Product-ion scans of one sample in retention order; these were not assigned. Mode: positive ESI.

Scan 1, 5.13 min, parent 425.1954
abundant (over 50%) | 323.1238
less abundant (15 to 50%) | 263.1065 291.0975 308.1079 231.0800 248.0831 291.1106
low abundance (up to 15%) | 203.0817 276.0778 233.0973 57.0742 80.0535 265.0966 260.0865

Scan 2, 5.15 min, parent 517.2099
abundant (over 50%) | 207.0664 415.1396
less abundant (15 to 50%) | 177.0533 208.0730 205.0871 181.0425 353.1322 233.0785 179.0675
low abundance (up to 15%) | 136.0588 137.0592 173.0733 291.1039 263.0733

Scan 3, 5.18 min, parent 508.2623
abundant (over 50%) | 245.1156 491.2320 229.1150
less abundant (15 to 50%) | 149.0259 427.2131
low abundance (up to 15%) | 80.0516 163.0701 119.0852

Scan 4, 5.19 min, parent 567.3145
abundant (over 50%) | 567.3115
low abundance (up to 15%) | 545.8201 558.7903 523.8228 437.2970 367.1391 163.0809 86.0927

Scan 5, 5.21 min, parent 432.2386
abundant (over 50%) | 105.0693 387.1765
less abundant (15 to 50%) | 121.0621 46.0667 93.0721 369.1012 415.2572
low abundance (up to 15%) | 129.0548 69.0346 369.1867

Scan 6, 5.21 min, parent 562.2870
abundant (over 50%) | 545.2469
less abundant (15 to 50%) | 173.0809 345.1576
low abundance (up to 15%) | 155.0710 334.2288 217.1098 201.1212 562.2790 335.2443 129.0559

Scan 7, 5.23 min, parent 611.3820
abundant (over 50%) | 325.1686
less abundant (15 to 50%) | 611.3909 307.1567
low abundance (up to 15%) | 356.0653 282.0468 289.1466 355.0669 221.0870 222.0788 289.1629

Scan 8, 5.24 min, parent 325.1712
abundant (over 50%) | 307.1574 289.1498
less abundant (15 to 50%) | 325.1699
low abundance (up to 15%) | 181.0542 195.0638 223.0914 165.0579 110.9711

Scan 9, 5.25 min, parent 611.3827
abundant (over 50%) | 325.1664 307.1556
less abundant (15 to 50%) | 611.3865 289.1419 356.0681
low abundance (up to 15%) | 221.0900 355.0684 281.0555 343.1808

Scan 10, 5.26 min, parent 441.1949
abundant (over 50%) | 339.1205 215.0690 307.1631
less abundant (15 to 50%) | 279.1006 325.1671 357.1369 275.0722 325.1848 289.0871 307.0870 137.0607 247.0763 264.0799 289.1476

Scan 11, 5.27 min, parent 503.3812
abundant (over 50%) | 264.1925
less abundant (15 to 50%) | 262.1756
low abundance (up to 15%) | 262.1370 431.1311

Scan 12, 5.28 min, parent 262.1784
abundant (over 50%) | 262.1760
low abundance (up to 15%) | 105.0352 130.9756 128.9478 46.0670 95.0889 71.0499 102.9472 80.0478

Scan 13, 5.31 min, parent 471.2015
abundant (over 50%) | 351.1227 337.1109
less abundant (15 to 50%) | 309.1191 369.1202 471.1979 351.0993 305.0830 287.0729 305.0757 291.1078 215.0783 306.0846 263.0699 319.0946

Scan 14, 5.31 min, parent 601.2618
abundant (over 50%) | 601.2608
low abundance (up to 15%) | 583.2527 499.1845 555.1578 345.1527 296.2473 133.0630

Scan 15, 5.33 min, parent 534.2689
abundant (over 50%) | 383.1461
less abundant (15 to 50%) | 368.1265 319.1019 485.2112 383.1759
low abundance (up to 15%) | 335.0970 173.0807 86.0993 293.0881 119.0495

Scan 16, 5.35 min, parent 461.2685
abundant (over 50%) | 213.1250 461.2676
less abundant (15 to 50%) | 443.2567
low abundance (up to 15%) | 175.0771

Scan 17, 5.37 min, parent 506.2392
abundant (over 50%) | 323.0911
less abundant (15 to 50%) | 231.0653 355.1210 355.1125
low abundance (up to 15%) | 195.0383 162.0680 116.9754 105.0694 145.1008

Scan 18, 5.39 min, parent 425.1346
abundant (over 50%) | 425.1373
less abundant (15 to 50%) | 323.1321 291.1015
low abundance (up to 15%) | 231.0833 293.0843 259.0799 308.1038 263.1043 260.0821 231.1241 203.0831 323.1530 159.1148 261.0476

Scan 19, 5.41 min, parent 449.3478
abundant (over 50%) | 376.2595 74.0981 302.1911
less abundant (15 to 50%) | 122.0701 105.0704 209.1286 106.0737 292.2058
low abundance (up to 15%) | 275.1633 121.0668 343.1866 74.1083 293.1864 275.1926

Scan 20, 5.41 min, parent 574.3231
abundant (over 50%) | 574.3192 552.8161
less abundant (15 to 50%) | 543.8156
low abundance (up to 15%) | 565.8187 560.3088 565.7978 566.3345 485.3267

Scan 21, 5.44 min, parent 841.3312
abundant (over 50%) | 455.1550 795.3115
less abundant (15 to 50%) | 335.0976
low abundance (up to 15%) | 409.1647 215.0398 376.2574 795.3948 841.3333 437.2559

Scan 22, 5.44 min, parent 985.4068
abundant (over 50%) | 406.1530 599.2376
less abundant (15 to 50%) | 346.1224 286.0953 406.6550
low abundance (up to 15%) | 599.7488 599.7291 226.0700

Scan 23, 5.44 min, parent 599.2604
abundant (over 50%) | 346.1230 406.1507 286.0935 226.0660
less abundant (15 to 50%) | 105.0699 166.0374 425.1284 406.6523
low abundance (up to 15%) | 185.0125 257.0303 144.0266 393.0982 485.1445 497.1457

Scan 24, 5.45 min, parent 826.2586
abundant (over 50%) | 826.2548 440.0885
less abundant (15 to 50%) | 398.2501 500.1111 442.1056 410.0952 706.2084 320.0388
low abundance (up to 15%) | 260.0090 380.0503 562.1765 440.2295 586.1508 199.9798

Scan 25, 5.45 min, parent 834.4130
abundant (over 50%) | 387.1768
less abundant (15 to 50%) | 448.2319 105.0701 430.2288
low abundance (up to 15%) | 388.1820 404.2204 267.1222 404.2015 425.1172 425.1380 448.2779 447.1241

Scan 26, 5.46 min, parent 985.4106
abundant (over 50%) | 406.1535 599.2363
less abundant (15 to 50%) | 346.1247 406.6551 286.0971 599.7397
low abundance (up to 15%) | 105.0708 226.0721 985.4017 792.3232

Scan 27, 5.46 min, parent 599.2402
abundant (over 50%) | 406.1543 286.0951 346.1224
less abundant (15 to 50%) | 105.0701 226.0678 166.0380 425.1252 406.6537
low abundance (up to 15%) | 257.0355 185.0125 377.0956 204.0563 144.0248 305.0715

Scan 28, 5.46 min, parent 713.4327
abundant (over 50%) | 310.2371 292.2273
less abundant (15 to 50%) | 275.2041 286.0932
low abundance (up to 15%) | 105.0703 293.2126 387.1746 191.1526 185.0201 425.1312 327.2319 137.0949 471.1488 404.1979

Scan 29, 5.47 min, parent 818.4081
abundant (over 50%) | 387.1815
less abundant (15 to 50%) | 432.2344 105.0714 121.0673 267.1229
low abundance (up to 15%) | 369.1581 129.0575 111.0514 147.0643 93.0697 103.0571 369.1780

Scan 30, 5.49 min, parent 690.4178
abundant (over 50%) | 387.1743
less abundant (15 to 50%) | 404.2130 105.0712
low abundance (up to 15%) | 409.1604 121.0664 267.1300

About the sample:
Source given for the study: unidentified soil organisms
Mass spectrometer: TripleTOF 5600
Method: positive mode, TripleTOF 5600
Material: soil
Dataset: Nitrogen deposition soil samples
Repository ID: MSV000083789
